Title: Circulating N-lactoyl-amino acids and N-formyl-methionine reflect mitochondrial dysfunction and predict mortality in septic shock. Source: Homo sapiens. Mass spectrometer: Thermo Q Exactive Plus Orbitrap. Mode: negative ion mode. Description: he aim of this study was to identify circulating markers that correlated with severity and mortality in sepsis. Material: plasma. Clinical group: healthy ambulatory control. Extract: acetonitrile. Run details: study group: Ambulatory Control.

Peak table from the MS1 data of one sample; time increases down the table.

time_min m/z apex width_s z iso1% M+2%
7.13 382.994 3.4e4 19 - - -
7.13 138.037 3.0e4 31 - - -
7.16 103.004 8.2e4 122 - - -
7.16 145.014 6.9e4 86 - - -
7.16 141.024 4.5e4 31 - - -
7.18 146.046 2.6e5 104 1 6 -
7.18 191.056 1.2e5 93 - - -
7.18 200.945 5.7e4 65 - - -
7.18 368.975 4.9e4 62 - - -
7.18 352.946 4.6e4 63 - - -
7.18 105.019 4.6e4 120 - - -
7.18 202.120 3.7e4 11 - - -
7.20 177.040 4.7e4 412 - - -
7.22 373.003 7.3e4 71 - - -
7.22 270.943 6.3e4 63 - - -
7.22 102.056 4.2e4 134 - - -
7.24 273.891 4.2e4 61 - - -
7.26 455.007 7.0e4 34 - - -
7.26 368.059 6.3e4 13 - - -
7.28 140.012 1.1e5 95 - - -
7.28 295.005 5.0e4 64 - - -
7.28 288.950 2.9e4 62 - - -
7.33 168.043 3.0e4 17 - - -
7.37 242.080 5.8e4 22 - - -
7.37 302.147 3.0e4 6 - - -
7.37 100.946 2.9e4 133 - - -
7.39 204.971 2.2e5 68 - - -
7.39 220.945 1.2e5 64 - - -
7.39 142.996 7.9e4 79 - - -
7.39 149.045 5.5e4 90 - - -
7.39 139.026 5.1e4 104 - - -
7.39 319.027 3.5e4 43 - - -
7.39 286.917 3.3e4 60 - - -
7.41 154.062 7.1e5 29 - - -
7.41 181.010 6.3e5 294 - - -
7.41 167.021 2.3e5 106 - - -
7.41 328.985 1.3e5 64 - - -
7.41 183.016 7.9e4 106 - - -
7.41 204.913 4.9e4 64 - - -
7.41 384.950 3.3e4 61 - - -
7.41 368.919 3.2e4 62 - - -
7.43 328.028 2.9e4 47 - - -
7.46 274.141 7.7e4 12 - - -
7.46 188.939 2.9e4 67 - - -
7.46 141.011 2.9e4 59 - - -
7.52 665.215 4.8e5 6 1 27 6
7.52 747.218 4.8e4 5 - - -
7.52 807.239 3.9e4 5 - - -
7.56 141.012 2.8e4 26 - - -
7.58 201.136 1.7e5 12 - - -
7.61 182.013 3.1e4 259 - - -
7.65 141.023 3.0e4 21 - - -
7.65 426.961 3.0e4 53 - - -
7.67 305.023 8.2e4 68 - - -
7.67 344.958 6.3e4 59 - - -
7.67 387.027 3.1e4 65 - - -
7.69 182.032 4.0e5 118 1 7 -
7.71 98.949 8.7e4 136 - - -
7.71 302.948 7.1e4 65 - - -
7.71 144.976 4.8e4 250 - - -
7.74 196.984 5.7e4 253 - - -
7.76 345.015 7.6e4 63 - - -
7.78 246.981 3.2e5 70 - - -
7.78 260.976 1.5e5 50 - - -
7.78 262.955 1.2e5 62 - - -
7.80 116.929 6.5e5 48 - - -
7.82 114.980 5.6e4 295 - - -
7.82 162.960 2.8e4 62 - - -
7.87 180.952 3.4e4 69 - - -
7.89 182.989 6.4e4 68 - - -
7.89 116.960 3.2e4 250 - - -
7.91 282.958 1.6e5 41 - - -
7.91 263.013 1.5e5 67 - - -
7.91 364.961 8.0e4 42 - - -
7.91 200.955 4.4e4 48 - - -
7.91 292.892 3.5e4 35 - - -
7.91 158.970 3.0e4 242 - - -
7.91 278.932 3.0e4 27 - - -
7.91 222.015 2.9e4 83 - - -
7.93 136.033 7.8e5 9 - - -
7.93 380.935 4.8e4 27 - - -
7.93 410.987 4.7e4 65 - - -
7.95 200.986 9.4e4 30 - - -
7.95 298.932 7.3e4 30 - - -
7.98 269.123 5.0e4 9 - - -
8.00 187.120 2.2e5 10 1 9 -
8.00 278.000 5.5e4 101 - - -
8.04 359.093 7.9e4 12 - - -
8.04 112.015 3.4e4 213 - - -
8.04 397.047 3.4e4 11 - - -
8.06 277.089 2.1e5 11 - - -
8.06 337.111 1.8e5 14 1 9 -
8.06 305.048 1.7e5 20 - - -
8.06 213.086 1.1e5 10 - - -
8.06 391.041 3.4e4 16 - - -
8.06 173.097 3.4e4 11 - - -
8.06 487.177 3.2e4 16 - - -
8.06 441.096 3.1e4 6 - - -
8.06 413.023 2.8e4 17 - - -
8.08 195.086 3.2e5 14 1 6 13
8.08 369.198 2.6e5 11 - - -
8.08 293.063 2.1e5 17 - - -
8.08 347.216 1.0e5 11 - - -
8.08 375.066 9.3e4 11 - - -
8.08 327.176 7.8e4 7 - - -
8.08 451.201 7.7e4 10 - - -
8.08 419.114 6.8e4 9 - - -
8.08 178.059 5.9e4 14 - - -
8.08 467.175 4.7e4 9 - - -
8.08 171.075 4.2e4 25 - - -
8.08 353.085 3.7e4 14 - - -
8.08 317.082 3.7e4 5 - - -
8.08 235.079 3.6e4 11 - - -
8.08 309.037 3.4e4 12 - - -
8.08 489.157 3.2e4 10 - - -
8.08 258.082 3.1e4 11 - - -
8.10 94.981 6.6e5 124 - - -
8.10 271.081 1.6e5 16 - - -
8.10 174.102 8.2e4 15 - - -
8.10 156.078 6.5e4 15 - - -
8.10 231.063 4.4e4 17 - - -
8.10 385.172 3.2e4 10 - - -
8.10 521.328 3.2e4 7 - - -
8.10 211.060 3.0e4 17 - - -
8.12 189.124 1.2e5 10 - - -
8.12 155.046 5.7e4 102 - - -
8.14 341.192 2.5e5 11 1 15 -
8.14 107.046 1.4e5 94 - - -
8.16 154.062 7.8e5 56 1 7 3
8.16 293.176 2.0e5 266 1 20 -
8.16 313.089 1.4e5 15 - - -
8.16 131.046 9.3e4 85 - - -
8.16 229.080 7.8e4 17 - - -
8.16 104.036 7.7e4 98 - - -
8.16 423.195 6.3e4 13 - - -
8.16 333.079 3.9e4 11 - - -
8.16 221.031 3.9e4 39 - - -
8.16 505.198 3.3e4 11 - - -
8.18 159.114 7.7e5 10 1 8 -
8.18 185.091 2.9e5 16 1 9 -
8.18 118.051 9.1e4 87 - - -
8.18 331.100 8.0e4 13 - - -
8.18 361.111 5.6e4 16 - - -
8.18 325.162 5.3e4 17 - - -
8.18 331.182 5.2e4 12 - - -
8.18 241.086 5.0e4 16 - - -
8.18 343.100 3.2e4 13 - - -
8.18 461.151 2.8e4 11 - - -
8.20 313.186 2.5e5 13 1 13 -
8.20 267.094 1.5e5 16 - - -
8.20 230.076 6.9e4 13 - - -
8.20 349.097 5.1e4 16 - - -
8.20 333.066 4.8e4 17 - - -
8.20 203.057 4.1e4 21 - - -
8.20 146.966 4.0e4 27 - - -
8.20 95.980 4.0e4 107 - - -
8.20 115.921 3.9e4 16 - - -
8.20 201.027 3.8e4 67 - - -
8.20 171.066 3.6e4 39 - - -
8.20 281.031 3.0e4 16 - - -
8.20 283.133 3.0e4 13 - - -
8.22 265.057 1.9e5 17 - - -
8.22 309.105 7.8e4 15 - - -
8.22 397.040 5.9e4 18 - - -
8.22 299.170 5.8e4 23 - - -
8.22 243.075 5.2e4 16 - - -
8.22 411.043 3.7e4 127 - - -
8.22 283.068 3.0e4 21 - - -
8.22 158.021 2.9e4 29 - - -
8.24 136.033 7.5e5 99 - - -
8.24 227.101 3.6e5 29 1 9 -
8.24 347.060 8.1e4 20 - - -
8.24 145.050 4.1e4 131 - - -
8.24 391.108 3.5e4 15 - - -
8.24 512.082 2.9e4 16 - - -
8.24 433.025 2.9e4 49 - - -
8.26 82.954 6.9e4 146 - - -
8.26 144.067 3.7e4 96 - - -
8.26 145.156 3.4e4 12 - - -
8.26 385.016 3.1e4 16 - - -
8.26 130.041 3.0e4 254 - - -
8.28 119.035 7.1e5 128 - - -
8.32 178.072 2.9e4 122 - - -
8.39 84.951 3.0e4 104 - - -
8.41 114.936 4.8e4 257 - - -
8.58 302.948 4.2e4 180 - - -
8.58 147.947 3.6e4 191 - - -
8.58 234.922 3.3e4 84 - - -
8.60 191.011 6.8e4 39 - - -
8.73 270.943 3.1e4 160 - - -
8.75 116.929 7.8e5 59 - - -
8.85 465.990 7.1e4 63 - - -
8.90 190.932 3.5e4 18 - - -
8.94 73.030 5.6e5 18 - - -
8.94 145.098 2.5e5 22 - - -
8.94 710.979 6.3e4 41 - - -
8.94 485.936 6.1e4 68 - - -
8.94 543.968 5.7e4 77 - - -
8.94 523.975 3.4e4 63 - - -
8.96 112.012 5.0e4 69 - - -
